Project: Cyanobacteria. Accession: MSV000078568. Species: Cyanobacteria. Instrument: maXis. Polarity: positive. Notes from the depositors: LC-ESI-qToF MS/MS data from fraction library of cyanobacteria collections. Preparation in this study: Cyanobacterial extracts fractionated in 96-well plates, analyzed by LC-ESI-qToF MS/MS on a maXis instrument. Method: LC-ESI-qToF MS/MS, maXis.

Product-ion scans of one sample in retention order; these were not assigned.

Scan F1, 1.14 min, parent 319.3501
mass = { 162.9719, 240.9866, 180.9809, 258.9987, 241.9916, 242.9841, 209.9812, 76.9996, 256.9132, 240.8858, 137.9982, 76.9787, 133.0985, 134.9747, 192.9620, 163.9707, 166.9652, 170.9770, 181.9805, 285.1455, 140.1030, 212.9327, 164.9714, 179.1036, 182.9858, 243.9903, 149.9702, 116.9685 };
rel_int = { 999, 530, 310, 111, 78, 74, 48, 47, 46, 41, 41, 40, 40, 40, 40, 38, 36, 36, 36, 36, 35, 35, 34, 34, 34, 34, 34, 33 };

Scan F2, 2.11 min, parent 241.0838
mass = { 162.9715, 180.9844, 204.0305, 204.9582, 165.0845, 134.9520, 163.9742, 179.9767, 194.9808, 239.1286, 239.0837, 163.0404, 123.1152, 139.1121, 161.0924, 99.0411, 180.0007, 164.9639 };
rel_int = { 999, 307, 99, 96, 92, 90, 90, 82, 76, 76, 73, 71, 66, 66, 66, 62, 62, 50 };

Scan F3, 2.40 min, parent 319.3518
mass = { 162.9730, 240.9863, 180.9832, 152.9958, 131.9678, 256.1713, 241.0595, 263.0226, 111.0400, 195.9792, 243.0935, 301.2231, 105.0363, 147.9481, 242.9895, 160.1337, 170.1230, 123.0575, 171.0612, 239.0893, 241.9965, 299.0719, 175.1084, 317.1706 };
rel_int = { 999, 375, 140, 90, 79, 73, 71, 70, 68, 68, 66, 65, 62, 62, 62, 60, 60, 59, 59, 57, 57, 57, 56, 54 };

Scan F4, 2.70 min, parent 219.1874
mass = { 134.9537, 178.9446, 121.0975, 196.9690, 167.0893, 192.0514, 147.0802, 116.9994, 165.1427, 119.0249, 136.0354, 153.0157, 175.0397, 179.0003, 115.9600, 137.0539, 153.0915, 170.0500, 123.0296, 193.0593, 126.0219, 136.0818, 157.0412, 206.0485, 136.9467, 144.0385, 203.0709, 132.9570 };
rel_int = { 999, 652, 636, 578, 504, 504, 495, 471, 471, 446, 446, 446, 446, 446, 437, 437, 437, 437, 429, 429, 421, 421, 413, 413, 404, 404, 404, 388 };

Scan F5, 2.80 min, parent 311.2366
mass = { 197.1182, 267.1209, 193.0843, 293.1296, 293.0981, 249.1489, 309.1276, 163.0742, 137.0610, 235.0957, 281.0945, 135.1157, 161.0615, 219.1070, 213.0726, 135.0787, 137.0959, 264.0847, 300.1492, 309.1701, 207.0997, 223.1262, 255.1216, 309.2126, 279.1183, 292.1233, 163.1161, 168.7965 };
rel_int = { 999, 925, 896, 764, 690, 646, 625, 595, 514, 500, 500, 492, 455, 455, 426, 419, 419, 419, 419, 411, 404, 404, 404, 404, 397, 397, 389, 382 };

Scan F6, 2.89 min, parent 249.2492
mass = { 155.1051, 193.0847, 231.1373, 213.1257, 147.0777, 121.0975, 125.0960, 153.0200, 145.1043, 171.1157, 169.0410, 247.1293, 247.1042, 119.0830, 107.0853, 151.0777, 179.0736, 165.0890, 187.1441, 149.0949, 191.1028, 171.0990, 123.0762, 169.1170, 129.0679, 151.0572, 180.0572, 197.9951 };
rel_int = { 999, 772, 493, 477, 425, 310, 261, 261, 258, 258, 253, 240, 224, 219, 216, 201, 201, 198, 198, 196, 177, 172, 170, 167, 164, 151, 151, 151 };

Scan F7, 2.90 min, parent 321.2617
mass = { 241.1039, 242.1050, 162.9718, 261.1465, 319.1888, 277.1456, 319.1454, 139.0693, 163.1117, 187.1116, 241.9845, 240.9875, 263.1478, 135.0770, 147.0808, 149.0938, 167.0737, 137.0002, 305.1724, 160.0679, 243.1406, 250.0922, 304.1373, 282.1159, 206.9705, 241.1516, 177.0885, 79.8907 };
rel_int = { 999, 221, 171, 80, 71, 63, 60, 51, 50, 47, 46, 45, 45, 44, 44, 41, 41, 37, 37, 36, 35, 35, 35, 34, 34, 34, 32, 32 };

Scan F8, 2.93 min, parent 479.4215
mass = { 241.1042, 477.2137, 263.1229, 265.1433, 477.1799, 477.2419, 476.2772, 153.0890, 459.2230, 261.1087, 171.0790, 290.1808, 149.0559, 223.1351, 419.2063, 257.1526, 155.1085, 403.1758, 149.0940, 460.2327, 398.1277, 109.0998, 264.1225, 403.2061, 393.1522, 405.1744, 279.1824, 112.9223 };
rel_int = { 999, 387, 337, 289, 286, 221, 212, 210, 186, 184, 181, 175, 173, 173, 173, 168, 166, 166, 164, 164, 153, 144, 142, 142, 140, 138, 135, 133 };

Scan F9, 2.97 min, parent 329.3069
mass = { 269.1561, 327.1548, 271.1702, 109.1012, 215.1382, 313.1772, 105.0665, 295.1417, 183.1152, 249.1449, 171.1178, 207.1392, 179.1034, 261.0406, 278.0805, 172.1293, 253.0926, 181.1013, 326.8906, 163.0064, 222.0855, 187.0731, 217.1221, 268.0540, 157.1033, 165.0925, 192.1145, 194.0931 };
rel_int = { 999, 934, 894, 677, 652, 628, 604, 604, 580, 572, 548, 548, 532, 523, 515, 500, 491, 475, 475, 467, 467, 459, 459, 451, 443, 443, 435, 435 };

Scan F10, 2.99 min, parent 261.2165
mass = { 219.0964, 259.1338, 183.1337, 221.1136, 143.0883, 203.1353, 173.1334, 185.1120, 105.0704, 97.9916, 157.9922, 259.0967, 183.0546, 201.0385, 199.0744, 121.0279, 142.0531, 131.0863, 203.0751, 136.0837, 100.0210, 141.1273, 153.0516, 203.1009, 227.1100, 109.1021, 165.0779, 105.0520 };
rel_int = { 999, 615, 606, 540, 431, 393, 317, 308, 303, 284, 279, 279, 275, 275, 270, 260, 260, 256, 256, 251, 246, 246, 241, 241, 241, 237, 237, 232 };

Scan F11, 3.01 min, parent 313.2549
mass = { 237.1079, 311.1437, 273.1078, 109.1020, 209.1395, 249.1453, 182.0956, 209.0785, 151.0737, 238.1132, 281.1733, 149.0959, 256.1314, 123.0785, 101.0000, 163.1155, 154.0812, 252.0934, 273.0544, 196.0699, 205.1216, 203.0947, 239.0662, 129.0708, 222.1057, 230.1727, 183.1174, 186.1131 };
rel_int = { 999, 347, 208, 183, 168, 166, 152, 149, 146, 140, 134, 117, 115, 110, 107, 101, 99, 98, 98, 95, 95, 92, 92, 90, 90, 90, 87, 85 };

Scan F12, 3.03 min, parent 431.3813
mass = { 109.0976, 383.1231, 215.1090, 229.1685, 330.1822, 400.1774, 165.0887, 397.2270, 197.1161, 429.1861, 373.1698, 199.1103, 229.1153, 374.2088, 296.1418, 221.0394, 329.1830, 373.1915, 284.1237, 232.1059, 173.0902, 313.1396, 185.0884, 385.1667, 385.2018, 413.2756, 421.1525, 356.1744 };
rel_int = { 999, 636, 507, 507, 492, 486, 481, 481, 475, 449, 438, 433, 417, 369, 358, 353, 353, 353, 347, 337, 331, 331, 321, 321, 321, 321, 321, 315 };
